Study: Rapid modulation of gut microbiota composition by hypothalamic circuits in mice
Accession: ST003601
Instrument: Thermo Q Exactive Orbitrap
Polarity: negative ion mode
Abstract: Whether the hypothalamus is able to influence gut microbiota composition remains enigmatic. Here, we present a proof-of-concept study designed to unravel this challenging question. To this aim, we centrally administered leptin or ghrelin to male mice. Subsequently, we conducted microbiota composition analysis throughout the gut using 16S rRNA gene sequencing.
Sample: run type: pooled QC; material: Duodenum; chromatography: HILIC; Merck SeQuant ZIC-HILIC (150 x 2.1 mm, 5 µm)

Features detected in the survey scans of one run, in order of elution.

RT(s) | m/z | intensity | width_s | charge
198 | 308.118 | 8.1e4 | 13 | -
198 | 140.000 | 8.0e4 | 13 | -
198 | 527.268 | 7.6e4 | 20 | -
198 | 191.995 | 7.4e4 | 121 | -
198 | 125.001 | 7.4e4 | 39 | -
198 | 122.977 | 7.2e4 | 13 | -
198 | 140.987 | 6.9e4 | 20 | -
198 | 137.968 | 6.9e4 | 30 | -
198 | 364.181 | 6.4e4 | 10 | -
198 | 151.016 | 5.2e4 | 43 | -
198 | 84.991 | 5.2e4 | 59 | -
198 | 177.042 | 4.8e4 | 30 | -
198 | 92.975 | 4.6e4 | 202 | -
198 | 163.016 | 4.4e4 | 52 | -
198 | 139.016 | 4.3e4 | 46 | -
198 | 225.088 | 4.1e4 | 16 | -
198 | 62.001 | 4.0e4 | 20 | -
198 | 203.057 | 3.9e4 | 33 | -
198 | 223.046 | 3.8e4 | 26 | -
198 | 91.021 | 3.2e4 | 68 | -
198 | 128.930 | 3.1e4 | 95 | -
201 | 515.287 | 4.0e5 | 13 | -
201 | 235.049 | 3.9e5 | 13 | -
201 | 164.987 | 3.7e5 | 16 | -
201 | 259.022 | 3.6e5 | 16 | -
201 | 238.021 | 2.1e5 | 16 | -
201 | 145.052 | 2.0e5 | 16 | -
201 | 218.013 | 1.9e5 | 13 | -
201 | 107.995 | 1.8e5 | 13 | -
201 | 72.993 | 1.5e5 | 16 | -
201 | 159.031 | 1.5e5 | 13 | -
201 | 136.893 | 1.4e5 | 20 | -
201 | 218.997 | 1.4e5 | 13 | -
201 | 139.005 | 1.4e5 | 23 | -
201 | 237.046 | 1.4e5 | 13 | -
201 | 116.908 | 1.1e5 | 36 | -
201 | 261.019 | 1.1e5 | 13 | -
201 | 120.998 | 9.9e4 | 13 | -
201 | 339.200 | 9.3e4 | 20 | -
201 | 695.467 | 8.7e4 | 29 | 1
201 | 723.499 | 7.7e4 | 20 | 1
201 | 406.155 | 6.5e4 | 13 | -
201 | 444.208 | 6.4e4 | 33 | -
201 | 191.020 | 6.3e4 | 23 | -
201 | 106.006 | 6.0e4 | 228 | -
201 | 225.045 | 6.0e4 | 20 | -
201 | 162.895 | 5.6e4 | 39 | -
201 | 165.020 | 5.2e4 | 13 | -
201 | 187.099 | 4.8e4 | 196 | -
201 | 190.019 | 4.0e4 | 33 | -
201 | 497.203 | 3.9e4 | 13 | -
201 | 79.955 | 3.2e4 | 72 | -
201 | 115.041 | 3.0e4 | 36 | -
201 | 289.068 | 2.7e4 | 23 | -
201 | 127.005 | 2.5e4 | 29 | -
205 | 308.154 | 2.4e5 | 16 | -
205 | 262.068 | 2.4e5 | 13 | -
205 | 318.113 | 2.0e5 | 13 | -
205 | 127.016 | 1.1e5 | 140 | -
205 | 135.028 | 4.9e4 | 29 | -
205 | 120.903 | 4.7e4 | 36 | -
205 | 301.016 | 4.7e4 | 13 | -
205 | 90.990 | 2.8e4 | 46 | -
208 | 467.192 | 3.6e5 | 16 | 1
208 | 144.068 | 3.1e5 | 16 | -
208 | 687.356 | 1.9e5 | 16 | -
208 | 112.991 | 6.4e4 | 65 | -
208 | 199.806 | 5.5e4 | 49 | -
208 | 399.166 | 3.5e4 | 20 | -
208 | 213.089 | 3.2e4 | 29 | -
211 | 251.052 | 5.5e5 | 13 | -
211 | 170.047 | 1.9e5 | 16 | -
211 | 268.031 | 1.8e5 | 36 | -
211 | 239.078 | 1.7e5 | 16 | -
211 | 91.028 | 1.6e5 | 39 | -
211 | 189.859 | 7.9e4 | 30 | -
211 | 263.038 | 7.1e4 | 20 | -
211 | 74.025 | 4.1e4 | 16 | -
211 | 229.087 | 3.8e4 | 173 | -
211 | 120.022 | 2.9e4 | 39 | -
214 | 247.063 | 1.0e5 | 23 | -
214 | 187.862 | 8.6e4 | 39 | -
214 | 182.024 | 7.2e4 | 16 | -
214 | 101.025 | 6.0e4 | 16 | -
214 | 672.471 | 5.3e4 | 42 | -
214 | 176.003 | 4.9e4 | 13 | -
214 | 152.000 | 4.5e4 | 202 | -
214 | 94.012 | 3.7e4 | 55 | -
214 | 278.986 | 2.7e4 | 20 | -
214 | 133.996 | 2.0e4 | 26 | -
218 | 414.065 | 1.2e5 | 13 | -
218 | 378.159 | 1.1e5 | 20 | -
218 | 163.909 | 6.7e4 | 26 | -
218 | 850.368 | 6.5e4 | 16 | -
218 | 161.027 | 6.0e4 | 33 | -
218 | 187.043 | 5.4e4 | 49 | -
218 | 246.067 | 3.1e4 | 16 | -
218 | 187.073 | 3.0e4 | 26 | -
218 | 90.987 | 2.6e4 | 62 | -
221 | 136.864 | 3.0e5 | 62 | -
221 | 330.024 | 1.4e5 | 13 | -
221 | 302.136 | 1.2e5 | 10 | -
221 | 699.499 | 1.1e5 | 26 | 1
221 | 333.029 | 7.1e4 | 23 | -
221 | 192.034 | 6.6e4 | 16 | -
221 | 296.081 | 6.5e4 | 13 | -
221 | 387.046 | 5.7e4 | 13 | -
221 | 329.147 | 4.6e4 | 13 | -
221 | 393.065 | 4.1e4 | 13 | -
224 | 131.047 | 5.0e5 | 13 | -
224 | 182.982 | 4.4e5 | 71 | -
224 | 232.065 | 2.8e5 | 13 | -
224 | 150.036 | 2.3e5 | 13 | -
224 | 304.097 | 2.2e5 | 20 | -
224 | 148.025 | 1.3e5 | 16 | -
224 | 217.084 | 1.1e5 | 20 | -
224 | 671.466 | 1.0e5 | 49 | -
224 | 499.254 | 6.0e4 | 19 | -
224 | 115.022 | 4.1e4 | 29 | -
224 | 666.163 | 3.2e4 | 91 | -
224 | 158.992 | 2.6e4 | 55 | -
228 | 340.074 | 8.0e4 | 16 | -
228 | 397.096 | 7.9e4 | 26 | -
228 | 367.093 | 6.3e4 | 16 | -
228 | 306.102 | 6.0e4 | 19 | -
228 | 403.161 | 5.4e4 | 16 | -
228 | 335.135 | 5.1e4 | 16 | -
228 | 138.861 | 4.8e4 | 26 | -
228 | 127.053 | 3.1e4 | 29 | -
228 | 124.826 | 2.9e4 | 26 | -
228 | 342.071 | 2.6e4 | 13 | -
228 | 497.993 | 2.5e4 | 23 | -
228 | 164.011 | 2.4e4 | 29 | -
231 | 498.319 | 3.6e5 | 29 | -
231 | 142.052 | 1.7e5 | 23 | -
231 | 258.991 | 1.6e5 | 23 | -
231 | 194.998 | 9.8e4 | 13 | -
231 | 479.149 | 4.4e4 | 16 | -
231 | 186.042 | 4.2e4 | 29 | -
234 | 124.576 | 1.2e5 | 36 | -
234 | 91.016 | 3.7e4 | 72 | -
234 | 165.907 | 2.7e4 | 29 | -
237 | 498.327 | 2.6e5 | 33 | -
237 | 394.154 | 6.2e4 | 23 | -
237 | 182.972 | 3.9e4 | 49 | -
237 | 277.507 | 2.7e4 | 42 | -
237 | 334.097 | 2.5e4 | 29 | -
240 | 182.998 | 2.9e5 | 156 | -
240 | 484.274 | 1.4e5 | 26 | 1
240 | 329.031 | 7.4e4 | 23 | -
240 | 350.128 | 5.9e4 | 13 | -
240 | 126.930 | 3.8e4 | 153 | -
240 | 164.073 | 2.1e4 | 39 | -
244 | 349.151 | 7.6e4 | 19 | -
244 | 128.070 | 7.2e4 | 16 | -
244 | 543.278 | 6.5e4 | 13 | -
244 | 226.003 | 5.4e4 | 13 | -
244 | 194.989 | 3.8e4 | 120 | -
244 | 158.848 | 1.9e4 | 42 | -
247 | 228.985 | 2.0e5 | 117 | -
247 | 249.055 | 7.8e4 | 13 | -
247 | 140.011 | 7.2e4 | 58 | -
247 | 163.008 | 5.3e4 | 23 | -
247 | 136.053 | 5.1e4 | 169 | -
247 | 328.152 | 5.1e4 | 19 | -
247 | 578.230 | 3.5e4 | 19 | -
247 | 116.930 | 3.4e4 | 78 | -
247 | 450.286 | 2.9e4 | 19 | -
247 | 157.873 | 2.8e4 | 55 | -
247 | 303.018 | 2.3e4 | 13 | -
247 | 68.014 | 1.7e4 | 13 | -
250 | 212.003 | 5.3e5 | 16 | -
250 | 176.057 | 2.7e5 | 16 | -
250 | 507.223 | 7.0e4 | 23 | -
250 | 389.146 | 4.7e4 | 13 | -
250 | 769.506 | 4.3e4 | 20 | -
250 | 255.822 | 3.9e4 | 29 | -
250 | 103.041 | 3.7e4 | 137 | -
253 | 515.267 | 3.5e5 | 26 | -
253 | 199.038 | 1.6e5 | 16 | -
253 | 409.149 | 1.2e5 | 13 | -
253 | 91.991 | 1.0e5 | 19 | -
253 | 245.114 | 1.0e5 | 13 | -
253 | 209.067 | 9.0e4 | 29 | -
253 | 204.089 | 7.7e4 | 16 | -
253 | 346.163 | 6.8e4 | 13 | -
253 | 179.036 | 5.9e4 | 23 | -
253 | 201.036 | 5.3e4 | 13 | -
253 | 527.268 | 3.4e4 | 19 | -
253 | 112.017 | 3.1e4 | 68 | -
257 | 103.005 | 3.6e5 | 26 | -
257 | 373.173 | 2.8e5 | 16 | -
257 | 173.058 | 2.3e5 | 16 | -
257 | 494.312 | 1.4e5 | 20 | 1
257 | 229.048 | 8.4e4 | 13 | -
257 | 556.332 | 7.9e4 | 20 | -
257 | 436.169 | 7.8e4 | 13 | -
257 | 69.009 | 7.6e4 | 62 | -
257 | 236.053 | 6.7e4 | 13 | -
257 | 85.005 | 5.9e4 | 81 | -
257 | 416.193 | 4.8e4 | 26 | -
257 | 647.344 | 4.6e4 | 32 | -
260 | 494.258 | 3.7e5 | 23 | 1
260 | 253.060 | 3.7e5 | 16 | -
260 | 280.079 | 3.6e5 | 16 | -
260 | 208.029 | 2.7e5 | 13 | -
260 | 261.109 | 1.5e5 | 13 | -
260 | 773.536 | 1.4e5 | 23 | 1
260 | 191.057 | 1.4e5 | 13 | -
260 | 255.057 | 1.1e5 | 16 | -
260 | 528.263 | 8.8e4 | 26 | 1
260 | 186.078 | 8.1e4 | 29 | -
260 | 206.047 | 6.9e4 | 23 | -
260 | 266.089 | 6.4e4 | 13 | -
260 | 139.016 | 5.4e4 | 72 | -
260 | 115.016 | 5.1e4 | 23 | -
260 | 281.051 | 3.9e4 | 13 | -
260 | 123.021 | 3.7e4 | 58 | -
260 | 107.995 | 3.6e4 | 62 | -
260 | 150.002 | 3.5e4 | 16 | -
260 | 188.011 | 3.5e4 | 98 | -
260 | 99.927 | 3.1e4 | 62 | -
263 | 329.085 | 3.2e5 | 13 | -
263 | 304.063 | 2.8e5 | 16 | -
263 | 329.103 | 2.4e5 | 19 | 1
263 | 521.239 | 8.8e4 | 13 | -
263 | 439.161 | 8.3e4 | 23 | -
263 | 183.042 | 7.4e4 | 13 | -
263 | 63.993 | 5.1e4 | 68 | -
263 | 309.174 | 3.5e4 | 36 | -
263 | 121.042 | 3.3e4 | 52 | -
263 | 140.000 | 2.7e4 | 20 | -
263 | 223.047 | 2.5e4 | 32 | -
263 | 154.016 | 2.5e4 | 49 | -
263 | 158.058 | 2.4e4 | 36 | -
263 | 297.153 | 2.2e4 | 23 | -
263 | 173.083 | 2.1e4 | 36 | -
263 | 127.053 | 1.8e4 | 20 | -
266 | 747.519 | 5.7e5 | 23 | 1
266 | 554.317 | 4.5e5 | 19 | 1
266 | 218.067 | 4.4e5 | 16 | -
266 | 745.504 | 2.5e5 | 23 | 1
266 | 229.006 | 2.0e5 | 189 | -
266 | 200.032 | 1.4e5 | 13 | -
266 | 84.010 | 1.2e5 | 72 | -
266 | 148.034 | 1.1e5 | 29 | -
266 | 511.255 | 9.7e4 | 29 | -
266 | 371.194 | 7.7e4 | 29 | -
266 | 351.116 | 7.6e4 | 26 | -
266 | 775.551 | 7.2e4 | 23 | -
266 | 422.153 | 7.0e4 | 19 | -
266 | 376.119 | 6.3e4 | 13 | -
266 | 112.991 | 5.8e4 | 81 | -
266 | 137.000 | 5.5e4 | 62 | -
266 | 119.948 | 4.2e4 | 39 | -
266 | 377.146 | 4.1e4 | 23 | -
266 | 158.047 | 3.9e4 | 19 | -
266 | 165.020 | 3.8e4 | 52 | -
266 | 156.068 | 3.5e4 | 114 | -
266 | 251.060 | 3.1e4 | 13 | -
266 | 182.961 | 2.4e4 | 36 | -
266 | 318.963 | 2.1e4 | 19 | -
270 | 135.039 | 3.1e5 | 13 | -
270 | 288.120 | 1.9e5 | 19 | -
270 | 91.028 | 1.5e5 | 32 | -
270 | 130.052 | 1.1e5 | 29 | -
270 | 180.982 | 8.8e4 | 19 | -
270 | 359.158 | 8.1e4 | 19 | -
270 | 270.146 | 7.1e4 | 19 | -
270 | 91.013 | 4.6e4 | 29 | -
270 | 160.063 | 4.2e4 | 85 | -
270 | 244.986 | 3.2e4 | 169 | -
270 | 403.198 | 3.1e4 | 39 | -
270 | 193.036 | 3.0e4 | 49 | -
270 | 183.012 | 2.7e4 | 19 | -
270 | 177.042 | 2.2e4 | 45 | -
273 | 273.020 | 5.7e5 | 55 | 1
273 | 66.010 | 4.2e5 | 137 | -
273 | 198.027 | 4.0e5 | 16 | -
273 | 203.020 | 1.3e5 | 16 | -
273 | 282.066 | 8.5e4 | 16 | -
273 | 324.096 | 8.2e4 | 39 | -
273 | 395.134 | 7.5e4 | 16 | -
273 | 237.037 | 4.8e4 | 13 | -
273 | 218.993 | 3.4e4 | 16 | -
273 | 251.041 | 3.1e4 | 45 | -
273 | 134.019 | 3.0e4 | 55 | -
273 | 112.042 | 2.8e4 | 32 | -
273 | 90.010 | 2.5e4 | 45 | -
276 | 156.031 | 1.2e5 | 19 | -
276 | 255.010 | 1.1e5 | 49 | -
276 | 186.042 | 5.6e4 | 29 | -
276 | 312.929 | 5.6e4 | 65 | -
276 | 268.005 | 3.8e4 | 45 | -
276 | 143.036 | 3.4e4 | 42 | -
276 | 543.262 | 3.4e4 | 19 | -
276 | 218.013 | 3.1e4 | 26 | -
276 | 128.930 | 2.9e4 | 20 | -
279 | 337.039 | 1.0e5 | 26 | -
279 | 241.047 | 9.0e4 | 23 | -
279 | 192.991 | 7.1e4 | 16 | -
279 | 499.273 | 5.4e4 | 19 | -
279 | 401.146 | 3.9e4 | 16 | -
279 | 92.929 | 3.8e4 | 29 | -
279 | 137.012 | 3.7e4 | 42 | -
279 | 308.081 | 2.9e4 | 19 | -
279 | 563.178 | 1.9e4 | 19 | -
282 | 131.036 | 3.2e5 | 26 | -
282 | 96.010 | 2.3e5 | 225 | -
282 | 570.311 | 2.3e5 | 23 | 1
282 | 533.165 | 1.5e5 | 26 | 1
282 | 113.026 | 1.4e5 | 29 | -
282 | 239.077 | 1.2e5 | 23 | -
282 | 263.038 | 1.2e5 | 20 | -
282 | 132.031 | 1.1e5 | 20 | -
282 | 197.044 | 1.0e5 | 13 | -
282 | 72.993 | 9.4e4 | 58 | -
282 | 220.963 | 8.5e4 | 62 | -
282 | 276.989 | 7.9e4 | 20 | -
282 | 310.932 | 7.4e4 | 52 | -
282 | 290.081 | 7.2e4 | 16 | -
282 | 325.184 | 6.4e4 | 59 | -
282 | 140.987 | 5.5e4 | 20 | -
282 | 88.989 | 5.3e4 | 62 | -
282 | 305.013 | 4.8e4 | 49 | -
282 | 278.986 | 4.8e4 | 16 | -
282 | 204.088 | 4.7e4 | 13 | -
282 | 572.244 | 4.0e4 | 20 | -
282 | 243.992 | 4.0e4 | 20 | -
282 | 197.056 | 3.6e4 | 20 | -
282 | 194.083 | 3.6e4 | 72 | -
282 | 192.068 | 3.2e4 | 104 | -
282 | 453.286 | 2.4e4 | 49 | -
286 | 136.864 | 3.0e5 | 30 | -
286 | 291.083 | 2.2e5 | 16 | -
286 | 163.062 | 1.1e5 | 13 | -
286 | 347.135 | 1.1e5 | 20 | -
286 | 197.809 | 1.1e5 | 26 | -
286 | 265.082 | 9.7e4 | 16 | -
286 | 136.893 | 9.0e4 | 29 | -
286 | 195.812 | 8.8e4 | 23 | -
286 | 155.000 | 8.5e4 | 55 | -
286 | 208.986 | 8.3e4 | 36 | -
286 | 417.199 | 5.4e4 | 16 | -
286 | 136.016 | 5.4e4 | 189 | -
286 | 162.895 | 4.5e4 | 49 | -
286 | 122.977 | 4.3e4 | 52 | -
286 | 178.027 | 4.3e4 | 183 | -
286 | 247.040 | 4.2e4 | 49 | -
286 | 228.901 | 4.0e4 | 182 | -
286 | 127.940 | 2.3e4 | 39 | -
286 | 445.207 | 2.1e4 | 23 | -
289 | 281.054 | 3.8e5 | 13 | -
289 | 308.073 | 1.8e5 | 13 | -
289 | 283.051 | 1.1e5 | 13 | -
289 | 236.060 | 9.8e4 | 13 | -
289 | 225.046 | 9.0e4 | 13 | -
289 | 146.967 | 3.8e4 | 16 | -
289 | 232.932 | 3.4e4 | 75 | -
289 | 127.053 | 2.8e4 | 23 | -
289 | 157.873 | 2.5e4 | 20 | -
289 | 135.896 | 2.2e4 | 75 | -
292 | 133.016 | 5.5e5 | 52 | -
292 | 259.022 | 5.2e5 | 23 | -
292 | 231.932 | 3.9e5 | 58 | -
292 | 223.050 | 3.0e5 | 16 | -
292 | 286.041 | 2.7e5 | 26 | -
292 | 207.052 | 2.2e5 | 16 | -
292 | 241.012 | 1.8e5 | 55 | -
292 | 175.026 | 1.8e5 | 55 | -
292 | 99.010 | 1.7e5 | 52 | -
292 | 261.019 | 1.6e5 | 23 | -
292 | 236.005 | 1.3e5 | 29 | -
292 | 166.015 | 1.2e5 | 36 | -
292 | 268.031 | 1.1e5 | 55 | -
292 | 225.008 | 9.5e4 | 16 | -
292 | 332.147 | 9.4e4 | 13 | -
292 | 189.859 | 8.0e4 | 23 | -
292 | 191.020 | 7.8e4 | 29 | -
292 | 243.009 | 7.2e4 | 52 | -
292 | 308.110 | 6.4e4 | 13 | -
292 | 255.822 | 6.3e4 | 26 | -
292 | 163.909 | 6.3e4 | 20 | -
292 | 128.961 | 6.2e4 | 39 | -
292 | 221.903 | 6.1e4 | 20 | -
292 | 145.063 | 6.0e4 | 42 | -
292 | 155.875 | 5.7e4 | 23 | -
292 | 363.130 | 5.5e4 | 20 | -
292 | 158.848 | 4.2e4 | 16 | -
292 | 162.032 | 4.0e4 | 72 | -
292 | 165.907 | 3.5e4 | 13 | -
292 | 169.063 | 3.3e4 | 16 | -
292 | 189.005 | 3.3e4 | 23 | -
292 | 120.022 | 3.2e4 | 40 | -
292 | 62.985 | 3.1e4 | 45 | -
292 | 136.993 | 3.0e4 | 20 | -
296 | 160.843 | 5.2e5 | 20 | -
296 | 404.193 | 5.0e5 | 13 | 1
296 | 162.840 | 4.6e5 | 20 | -
296 | 411.108 | 3.0e5 | 13 | -
